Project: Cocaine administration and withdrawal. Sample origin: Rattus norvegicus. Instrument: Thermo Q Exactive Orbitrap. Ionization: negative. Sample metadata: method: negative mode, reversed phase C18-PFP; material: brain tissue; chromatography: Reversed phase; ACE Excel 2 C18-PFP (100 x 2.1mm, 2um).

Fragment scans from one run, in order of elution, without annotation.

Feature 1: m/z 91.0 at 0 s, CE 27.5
strong (>30%): 90.9
medium (5-30%): 59.0 70.9
weak (<5%): 89.0

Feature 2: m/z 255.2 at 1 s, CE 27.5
strong (>30%): 237.0
medium (5-30%): 245.8 255.1 211.1 238.0 239.9 192.0 212.2 197.2 224.3

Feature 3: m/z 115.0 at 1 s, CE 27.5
strong (>30%): 114.9
weak (<5%): 70.8

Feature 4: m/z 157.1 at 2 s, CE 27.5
strong (>30%): 157.0
medium (5-30%): 112.9 139.0
weak (<5%): 129.0 138.1 114.0 110.9 140.2

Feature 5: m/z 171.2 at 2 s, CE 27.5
strong (>30%): 171.0 127.1
medium (5-30%): 153.1 124.6 126.2
weak (<5%): 125.3 152.4 96.8 82.9 154.1

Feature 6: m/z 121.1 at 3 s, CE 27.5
strong (>30%): 121.0
medium (5-30%): 76.9
weak (<5%): 92.9

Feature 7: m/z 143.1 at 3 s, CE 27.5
strong (>30%): 143.1
medium (5-30%): 125.0
weak (<5%): 98.9 124.4 115.2 112.2 83.0 86.9 114.1 81.1

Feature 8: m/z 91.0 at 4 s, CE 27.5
strong (>30%): 90.9
medium (5-30%): 71.0
weak (<5%): 89.0 58.9 75.0

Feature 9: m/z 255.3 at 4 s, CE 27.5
strong (>30%): 236.8 238.1 254.9
medium (5-30%): 211.2 193.4 101.0 179.1
weak (<5%): 225.2 233.6 196.8

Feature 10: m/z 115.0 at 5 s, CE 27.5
strong (>30%): 114.9
weak (<5%): 96.9 70.9 59.0

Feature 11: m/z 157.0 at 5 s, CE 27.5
strong (>30%): 157.1
medium (5-30%): 113.1 138.9
weak (<5%): 112.4 99.0 128.9 127.0 114.1 59.0 115.0

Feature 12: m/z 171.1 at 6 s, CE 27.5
strong (>30%): 171.0 127.1
medium (5-30%): 153.1 126.0
weak (<5%): 150.9 125.1 75.1 153.9 128.1 112.1

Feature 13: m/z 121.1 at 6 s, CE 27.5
strong (>30%): 120.9
weak (<5%): 77.0

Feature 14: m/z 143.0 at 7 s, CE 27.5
strong (>30%): 143.1
medium (5-30%): 125.0 98.9
weak (<5%): 115.0 71.0 83.0 59.0 96.9 114.1

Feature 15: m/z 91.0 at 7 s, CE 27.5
strong (>30%): 91.0
medium (5-30%): 71.0
weak (<5%): 59.0 89.0

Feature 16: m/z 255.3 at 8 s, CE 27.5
strong (>30%): 255.2 237.0
medium (5-30%): 236.0 246.4 211.1 239.1 195.0 238.1 192.9 169.1

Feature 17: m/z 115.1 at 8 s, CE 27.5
strong (>30%): 115.0
weak (<5%): 97.1 70.9

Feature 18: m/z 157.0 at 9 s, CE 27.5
strong (>30%): 157.1
medium (5-30%): 139.0 112.9
weak (<5%): 112.0 129.1 97.1 111.1 140.1

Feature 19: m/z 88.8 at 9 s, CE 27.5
strong (>30%): 88.9
medium (5-30%): 88.1

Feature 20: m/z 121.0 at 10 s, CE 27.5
strong (>30%): 121.0
weak (<5%): 77.0 93.0

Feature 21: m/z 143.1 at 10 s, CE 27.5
strong (>30%): 143.0
medium (5-30%): 125.0 98.9
weak (<5%): 96.9 115.1 113.3 97.9 59.1 103.0

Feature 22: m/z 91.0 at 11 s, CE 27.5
strong (>30%): 91.1
weak (<5%): 71.0 89.0 59.0 74.9

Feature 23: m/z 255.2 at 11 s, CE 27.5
strong (>30%): 236.9 255.0
medium (5-30%): 236.0 210.2 237.8 246.0 152.0 137.1 199.0
weak (<5%): 87.0

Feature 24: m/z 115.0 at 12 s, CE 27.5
strong (>30%): 114.9
weak (<5%): 71.0

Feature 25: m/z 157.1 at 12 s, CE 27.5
strong (>30%): 157.0
medium (5-30%): 113.0 139.1
weak (<5%): 129.0 99.2 95.0 112.0 116.9 111.1 136.9

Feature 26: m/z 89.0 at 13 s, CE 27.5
strong (>30%): 89.0
weak (<5%): 71.0

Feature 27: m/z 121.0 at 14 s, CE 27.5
strong (>30%): 120.9
weak (<5%): 77.0 93.1

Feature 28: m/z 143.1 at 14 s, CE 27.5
strong (>30%): 143.0
medium (5-30%): 125.0 99.0
weak (<5%): 112.9 115.1 97.1 114.1

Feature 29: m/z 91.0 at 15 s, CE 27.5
strong (>30%): 91.0
medium (5-30%): 71.0
weak (<5%): 58.9 88.9 61.1

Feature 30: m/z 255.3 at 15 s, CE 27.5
strong (>30%): 236.9 255.4 236.3
medium (5-30%): 238.5 232.9 210.5 246.1 211.4 237.7 226.1
